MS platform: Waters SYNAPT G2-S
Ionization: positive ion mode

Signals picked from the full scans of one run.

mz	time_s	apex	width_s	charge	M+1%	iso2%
187.0027	41	4.0e2	14	-	-	-
640.5878	41	3.5e2	16	-	-	-
209.1522	42	6.7e2	8	-	-	-
271.1006	42	4.4e2	11	-	-	-
831.6797	42	4.3e2	21	-	-	-
564.3597	42	3.3e2	17	-	-	-
194.9528	43	4.0e2	5	-	-	-
615.5015	44	1.1e3	11	-	-	-
114.9650	44	7.2e2	23	-	-	-
173.0802	44	5.8e2	14	-	-	-
565.5186	44	4.8e2	9	-	-	-
706.5872	44	4.2e2	9	-	-	-
233.0823	44	4.2e2	14	-	-	-
150.0661	45	4.5e2	17	-	-	-
252.9068	45	3.8e2	14	-	-	-
146.0711	47	4.5e2	20	-	-	-
275.1626	47	4.4e2	10	-	-	-
137.0945	47	3.9e2	18	-	-	-
96.0551	47	3.9e2	10	-	-	-
84.0805	47	3.7e2	9	-	-	-
368.4258	47	3.6e2	7	-	-	-
317.1064	48	5.1e2	18	-	-	-
225.8651	48	4.1e2	10	-	-	-
411.1416	48	4.1e2	9	-	-	-
270.2785	48	3.4e2	16	-	-	-
391.2829	50	4.0e2	6	-	-	-
149.0961	50	3.0e2	9	-	-	-
538.4897	51	2.8e2	16	-	-	-
373.1853	52	3.7e2	7	-	-	-
121.1009	54	3.8e2	8	-	-	-
829.6660	54	3.3e2	13	-	-	-
